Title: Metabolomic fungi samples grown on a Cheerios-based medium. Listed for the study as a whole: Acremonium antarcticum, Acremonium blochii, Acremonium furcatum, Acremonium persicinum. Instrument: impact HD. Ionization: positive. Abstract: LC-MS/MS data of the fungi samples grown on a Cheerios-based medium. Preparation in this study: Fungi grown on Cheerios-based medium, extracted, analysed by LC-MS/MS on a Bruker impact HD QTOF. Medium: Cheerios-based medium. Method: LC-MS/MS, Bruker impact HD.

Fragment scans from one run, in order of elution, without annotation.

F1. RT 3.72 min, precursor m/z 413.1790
strong (>30%): 151.038
medium (5-30%): 209.078 152.041 223.092 123.040
weak (<5%): 326.036 225.105 125.093 123.082 121.060 139.079 245.045 267.121 246.050 149.095 164.081 217.050 210.080 153.092 328.046 159.082 137.094

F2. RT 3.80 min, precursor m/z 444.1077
strong (>30%): 171.091 199.084 228.076
medium (5-30%): 172.094 200.086 240.073
weak (<5%): 123.041 144.078 97.064 137.059 130.065 253.198 355.120 99.045 253.102 121.102 407.258 81.070 237.108 156.068 352.097 324.097

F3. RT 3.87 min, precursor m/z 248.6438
strong (>30%): 182.088 191.094
medium (5-30%): 200.100 176.142 212.098 188.141 174.126 175.024 210.119 221.105 233.079
weak (<5%): 149.116 168.090 142.083 161.120 240.130 183.089 189.146 175.132 148.110 147.030 188.034

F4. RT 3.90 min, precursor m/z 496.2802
strong (>30%): 419.233 479.255 420.237 496.280
medium (5-30%): 480.257 436.257 142.084 461.243 421.243
weak (<5%): 437.264 123.039 176.144 237.108 295.152 123.080 179.067 481.263 267.121 169.045 283.115 493.256 251.088

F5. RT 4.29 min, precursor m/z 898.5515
strong (>30%): 511.324 426.270 369.250
medium (5-30%): 512.326 751.471 284.195 412.250 652.401 497.306 427.275 666.417 567.345 765.490 383.211 199.146 370.250 752.477 766.488 581.360 383.261 270.179 454.311

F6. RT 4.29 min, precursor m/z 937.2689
strong (>30%): 937.271 935.273
weak (<5%): 123.040 209.077 251.121 195.096 255.119 465.243 211.096 935.470 111.082 113.056 391.172 515.252 165.086 267.115 587.301 123.078 197.078 483.271 371.168 475.221

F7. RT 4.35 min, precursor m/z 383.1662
strong (>30%): 249.066
medium (5-30%): 250.068 134.095 255.120 234.079 179.065 123.038 262.070 323.116 111.076 237.109
weak (<5%): 137.095 193.079 97.062 123.078 137.054 274.070 181.080 291.104 327.131 145.103 223.094

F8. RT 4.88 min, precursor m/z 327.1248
strong (>30%): 327.123 271.060
medium (5-30%): 285.075 272.062
weak (<5%): 243.062 286.081 217.051 244.065 259.060 215.072 273.063 105.068 297.071 137.095 123.081 109.097 123.115 301.103 193.084 181.085 203.074 155.108

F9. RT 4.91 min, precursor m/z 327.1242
strong (>30%): 327.122 271.059
medium (5-30%): 285.074 301.107 243.064 272.064 259.062 245.047
weak (<5%): 139.073 123.078 95.084 217.048 107.083 137.058 121.098 119.084 123.041 109.102 286.079 97.063 83.084 137.095

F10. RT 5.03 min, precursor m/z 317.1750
strong (>30%): 137.058 165.054
medium (5-30%): 123.116 193.051 181.046 109.100 243.104 166.056 282.310 109.063 138.062 119.083
weak (<5%): 97.062 91.054 95.050 215.101 151.037 135.114 227.061 137.094 169.083 149.058

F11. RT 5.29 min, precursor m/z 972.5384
strong (>30%): 334.175 445.246 346.174 360.192 542.300 624.371
medium (5-30%): 357.135 516.278 841.486 446.246 397.244 335.176 120.078 539.318 385.180 457.248 543.305 625.383 517.287 756.437 361.199 199.108

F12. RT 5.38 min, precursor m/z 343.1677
strong (>30%): 150.053 106.064
medium (5-30%): 132.042 287.055 151.056 107.065
weak (<5%): 301.072 137.093 101.060 107.047 123.082 183.061 81.070 155.062 123.039 165.130 202.133 119.082 288.055 109.064 97.064 181.079

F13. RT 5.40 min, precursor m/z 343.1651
strong (>30%): 150.054 106.064 287.054
medium (5-30%): 132.043 301.070 99.043 288.056 107.066 97.063 107.087 183.063 313.107
weak (<5%): 121.063 151.059 121.099 119.087 259.066 123.042 109.065 275.052 341.193 135.116

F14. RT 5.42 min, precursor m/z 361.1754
strong (>30%): 181.004 303.114 247.049 207.019
medium (5-30%): 259.048 211.111 219.054 304.118 274.074 184.089 211.075 275.083 239.104 183.003 123.079 197.094 109.100 211.146 231.058 113.059 209.090 235.050

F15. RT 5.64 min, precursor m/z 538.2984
strong (>30%): 309.167 152.079 151.072 280.167 138.064 266.148
medium (5-30%): 295.150 251.125 165.089 281.134 237.108 255.119 310.170 253.103 295.113 123.078 123.041 195.097 179.105 193.082 197.078 154.058

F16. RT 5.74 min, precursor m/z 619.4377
strong (>30%): 619.441
weak (<5%): 540.004 237.108 123.042 255.121 181.085 477.981 329.161 193.082 598.140 197.076 475.992 195.098 617.413 251.126 393.968 209.077 311.147 221.113 309.133 97.063 137.057

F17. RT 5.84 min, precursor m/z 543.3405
strong (>30%): 407.240 543.341
medium (5-30%): 408.242 487.276 209.079 149.073 151.072
weak (<5%): 334.274 329.163 123.080 239.087 197.077 295.152 181.083 232.130 123.041 251.125 137.056 269.131 488.282 195.099 253.102

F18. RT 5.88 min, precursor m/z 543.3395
strong (>30%): 407.240 543.341
medium (5-30%): 408.244 322.183 409.246
weak (<5%): 321.179 396.260 232.130 195.095 123.042 209.077 223.089 395.255 237.112 476.298 267.121 137.055 266.126 123.080 279.153 225.074 255.124

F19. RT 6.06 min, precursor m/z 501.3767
strong (>30%): 501.375
medium (5-30%): 123.040 251.123 237.108
weak (<5%): 211.088 239.121 195.100 123.079 139.070 113.057 137.056 181.044 183.061 209.075 269.141 181.082 221.114 309.166 179.103 182.086 499.251 279.124

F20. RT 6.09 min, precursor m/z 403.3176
strong (>30%): 403.319
medium (5-30%): 123.043 123.077 401.295 329.157 171.139 97.064 179.069 195.100 255.121 99.044 209.079 317.209 137.100 149.093 155.063 363.227 197.075

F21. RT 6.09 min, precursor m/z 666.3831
strong (>30%): 407.240
medium (5-30%): 295.151 408.245 266.150 123.039 151.071 309.167 152.080 237.109 209.077 223.092 351.175 423.234 181.083 235.126 138.061 267.149 137.057 664.408 663.475 311.145 567.315

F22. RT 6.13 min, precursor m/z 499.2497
strong (>30%): 123.040 181.084 195.095 137.058 237.108 255.118 209.077 197.079 179.100 223.092 235.132 179.067 123.079 137.091 297.127 309.169 311.151
medium (5-30%): 281.142 293.134 121.060 499.247 123.115

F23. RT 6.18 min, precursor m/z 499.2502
strong (>30%): 123.040 195.098 223.093 181.083 237.109 137.056 267.119 295.153 179.101 255.120 251.125 179.068 293.171 123.078 165.051
medium (5-30%): 211.093 193.084 197.076 183.061 121.059 205.082 97.063

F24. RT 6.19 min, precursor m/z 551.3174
strong (>30%): 551.319
medium (5-30%): 123.037 237.107 495.255 295.116 253.104 251.121 137.057 165.050 549.290 123.082 195.099 193.081 181.081 109.100 235.135 309.161 279.118 191.104 179.064 293.132 549.340

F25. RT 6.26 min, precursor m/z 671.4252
strong (>30%): 671.425 407.240 360.215
medium (5-30%): 408.244 361.219
weak (<5%): 615.360 151.071 123.040 616.365 209.076 137.056 181.081 279.158 197.077 237.112 669.411 138.065 266.148 409.247 255.117 295.152 329.157

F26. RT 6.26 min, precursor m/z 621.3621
strong (>30%): 621.362
medium (5-30%): 521.309 618.357
weak (<5%): 619.444 540.010 565.297 619.364 123.042 181.081 323.144 522.314 519.286 193.084 477.995 544.287 558.018 365.196 365.157 475.996 307.153 618.461 265.143

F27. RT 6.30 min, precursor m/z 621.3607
strong (>30%): 621.361
medium (5-30%): 619.445 540.005 209.078 558.018 519.293 137.057 123.040 521.306 223.093 255.121 475.996
weak (<5%): 520.295 181.082 177.088 197.077 379.175 619.338 95.085 618.445 311.146 271.119

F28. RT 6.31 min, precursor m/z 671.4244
strong (>30%): 671.425 407.241 360.214
medium (5-30%): 450.269 123.040 271.057 375.189 449.264 223.091 137.056 181.083 351.179 255.119 376.199 408.244 237.108 443.202 211.096 295.152 451.272 209.077 417.164

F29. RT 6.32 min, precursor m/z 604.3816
strong (>30%): 602.367 604.381
medium (5-30%): 546.304 548.319
weak (<5%): 547.307 472.229 428.240 502.310 528.293 549.321

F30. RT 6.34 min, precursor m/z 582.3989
strong (>30%): 230.117 276.121
medium (5-30%): 123.042 274.105 302.101 231.120 320.116 237.108 209.078 232.134 322.125 181.082 376.173 277.131 137.055 303.108 179.032 294.135 202.122 332.187 206.079 249.112

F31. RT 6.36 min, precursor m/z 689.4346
strong (>30%): 689.435
medium (5-30%): 123.040 197.077 325.169 329.160 137.057 237.108 255.117 625.147 307.096 353.171 686.450 251.125 381.178 209.076 687.468 195.096 151.072 223.090 183.063 211.093 181.081

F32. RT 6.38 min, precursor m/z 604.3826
strong (>30%): 604.380 602.366
medium (5-30%): 123.039 329.155 137.057 209.082 255.121 181.082 546.303 601.456 195.099 279.154 543.432 267.119 253.103 323.139 311.154 279.122 602.480 307.147 237.100 123.080

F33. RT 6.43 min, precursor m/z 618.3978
strong (>30%): 618.399 616.383
medium (5-30%): 562.331 560.323 123.041
weak (<5%): 329.157 181.084 540.006 563.343 369.170 267.107 195.096 561.319 279.155 197.077 295.102 327.122 597.136 615.473 253.106 313.160 341.153

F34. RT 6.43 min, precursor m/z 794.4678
strong (>30%): 407.240 535.322 423.236 408.243
medium (5-30%): 266.148 279.152 137.056 123.040 295.150 255.117 695.402 792.486 195.096 565.338 151.072 415.193 536.328 251.130 193.081 551.317 489.238 197.078

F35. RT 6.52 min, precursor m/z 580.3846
strong (>30%): 580.385 404.243
medium (5-30%): 302.174 478.317 348.180 330.170 362.232 479.320 376.248 524.323 228.100 202.121 405.247 422.253 246.112 274.107 303.176
weak (<5%): 304.189 506.311 200.106 260.163 184.097

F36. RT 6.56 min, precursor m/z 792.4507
strong (>30%): 407.239 421.219 307.151 123.041
medium (5-30%): 293.139 197.078 255.119 237.107 209.081 408.249 422.219 309.168 693.374 266.146 137.055 151.072 457.207 577.348 353.161 251.124 181.082 269.132

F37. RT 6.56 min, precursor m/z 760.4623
strong (>30%): 760.460
medium (5-30%): 255.118 123.040 181.082 211.094 209.076 237.112 137.055 381.192 329.154 195.095 443.225 184.073 197.078 385.183 387.199 253.106 403.191 345.147 313.164 441.212 415.190

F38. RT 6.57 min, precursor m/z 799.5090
strong (>30%): 799.509
medium (5-30%): 279.155 663.408 407.241 664.412
weak (<5%): 488.300 743.448 797.490 123.040 137.056 209.079 360.211 181.082 184.073 280.159 151.071 237.109 577.352 429.202 744.450 665.418 179.102

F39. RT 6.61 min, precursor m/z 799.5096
strong (>30%): 799.510 407.241 488.298
medium (5-30%): 663.408 489.303 408.245
weak (<5%): 664.412 151.070 279.156 219.124 91.039 123.040 360.213 409.246 266.148 237.107 490.305 181.084 665.412 197.078 195.100 432.237

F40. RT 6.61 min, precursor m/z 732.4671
strong (>30%): 732.467
medium (5-30%): 730.451
weak (<5%): 676.405 677.409 674.388 602.326

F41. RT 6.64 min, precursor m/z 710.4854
strong (>30%): 330.134 376.140 284.128 302.138 348.144 386.197 286.143 312.123
medium (5-30%): 404.208 394.151 358.128 314.138 377.142 332.149 256.133 331.137 358.202 374.123 450.212 304.153 285.130 303.142

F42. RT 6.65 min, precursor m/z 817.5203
strong (>30%): 817.520
weak (<5%): 761.461 732.467 762.463 123.041 209.079 645.416 646.415 733.470 181.084 459.221 455.224 197.075 815.528 137.056 255.118 617.342 385.179 223.093 267.120 815.574 237.109

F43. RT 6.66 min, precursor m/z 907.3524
strong (>30%): 907.352
medium (5-30%): 651.414
weak (<5%): 652.416 407.238 123.040 253.104 443.227 653.418 195.095 164.080 905.474 441.219 357.149 137.056 237.114 255.119 311.146 151.071 181.084 223.091 325.161 905.577

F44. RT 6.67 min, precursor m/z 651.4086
strong (>30%): 651.409 649.393
medium (5-30%): 595.346
weak (<5%): 279.156 593.330 521.271 596.348 594.332 280.161 123.039 209.079

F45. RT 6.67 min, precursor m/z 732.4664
strong (>30%): 732.466 730.452
medium (5-30%): 674.388 676.404
weak (<5%): 279.157 677.403 675.390 123.039 602.334 181.082 137.054

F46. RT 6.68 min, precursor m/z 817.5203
strong (>30%): 817.520
medium (5-30%): 123.040
weak (<5%): 137.058 814.531 181.084 815.533 197.077 195.099 255.122 761.460 237.108 415.193 211.093 209.077 459.224 397.183 329.156 441.210 195.059 223.093 455.228 253.104

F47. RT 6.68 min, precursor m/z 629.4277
strong (>30%): 277.143 203.070 221.080 329.156 305.138 181.082 123.039 175.076 193.083 161.056 249.075 137.057 379.211 195.097
medium (5-30%): 249.148 209.079 323.147 197.078 311.145 267.119 223.094 293.063

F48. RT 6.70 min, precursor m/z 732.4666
strong (>30%): 732.466
medium (5-30%): 730.451 676.402
weak (<5%): 137.057 123.040 195.097 209.077 255.120 387.193 677.403 329.158 237.108 674.391 181.083 602.336 223.094 341.153 183.062 251.124 177.090 179.104 415.193

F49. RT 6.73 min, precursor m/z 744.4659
strong (>30%): 744.466
medium (5-30%): 688.403
weak (<5%): 690.418 689.407 691.420 632.339 614.332 237.109 197.077 195.096 616.342 181.082

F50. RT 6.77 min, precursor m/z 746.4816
strong (>30%): 744.467 746.480
medium (5-30%): 688.407 663.412
weak (<5%): 123.040 209.077 690.419 195.097 255.121 237.109 329.161 197.075 253.103 385.184 181.083 369.185 387.198 689.409 193.085 614.334 183.060 295.150

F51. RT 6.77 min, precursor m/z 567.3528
strong (>30%): 289.143 215.069 317.137 233.081 187.075 261.072 243.066 123.039
medium (5-30%): 209.077 191.069 219.062 263.092 159.078 275.128 181.081 173.059 261.149 307.152 179.069 318.142 205.085 237.110

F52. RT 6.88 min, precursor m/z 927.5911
strong (>30%): 927.592
medium (5-30%): 616.383 407.240 279.156 219.122 617.385
weak (<5%): 663.407 151.071 347.207 266.150 408.244 209.077 488.293 664.412 137.057 360.211 535.320 280.158 267.120 181.080 618.395 291.141

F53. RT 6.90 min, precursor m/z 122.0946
strong (>30%): 122.095 106.064
medium (5-30%): 107.072 79.054 77.038 120.079 105.044 108.076

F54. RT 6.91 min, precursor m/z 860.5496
strong (>30%): 860.549
medium (5-30%): 858.533
weak (<5%): 804.489 805.490 123.040 137.055

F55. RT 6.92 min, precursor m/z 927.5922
strong (>30%): 927.591
medium (5-30%): 407.238 616.380 663.409 279.155 266.148 408.242 617.385
weak (<5%): 219.121 360.213 197.078 123.041 151.071 347.209 237.108 664.412 705.433 860.557 137.055 181.084 925.621 706.439

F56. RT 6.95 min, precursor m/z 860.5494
strong (>30%): 860.549
medium (5-30%): 858.534
weak (<5%): 804.485 805.488 802.469

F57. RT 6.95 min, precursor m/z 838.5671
strong (>30%): 402.154 384.144 458.218 448.160 420.165 514.278 356.148
medium (5-30%): 338.139 504.222 430.149 403.157 374.159 440.205 459.219 449.163 412.211 385.147 328.152 515.281 476.227 532.287 634.359

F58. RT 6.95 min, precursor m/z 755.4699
strong (>30%): 755.469
medium (5-30%): 319.078 753.452
weak (<5%): 209.076 123.040 431.207 195.097 181.082 197.077 699.410 137.058 301.068 403.209 255.118 329.152 341.158 375.143 295.151 377.153 255.062 223.094 237.109

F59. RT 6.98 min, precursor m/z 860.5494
strong (>30%): 860.550 858.535
weak (<5%): 804.484 802.470 805.490 803.475

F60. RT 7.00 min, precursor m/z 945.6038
strong (>30%): 945.604
weak (<5%): 942.603 943.609 255.120 237.106 941.603 181.084 281.137 137.056 889.535 279.152 197.077 123.040 267.117 327.175 325.160 515.249 455.229 209.077 407.238 165.050 367.170

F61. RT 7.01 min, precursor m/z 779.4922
strong (>30%): 779.493 777.478
medium (5-30%): 721.413
weak (<5%): 723.432 724.433 722.420

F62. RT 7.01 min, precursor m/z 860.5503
strong (>30%): 860.550
medium (5-30%): 858.536
weak (<5%): 804.490 123.041 137.056 805.494 209.076 237.110 251.126 269.137 197.077 211.093 195.101 279.157 255.118 181.084 253.104 311.151 407.240 267.121 295.148 193.081

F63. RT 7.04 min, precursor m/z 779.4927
strong (>30%): 779.492
medium (5-30%): 777.477
weak (<5%): 723.427 721.414 724.433 649.355 722.419 123.040 407.241 725.436 237.109
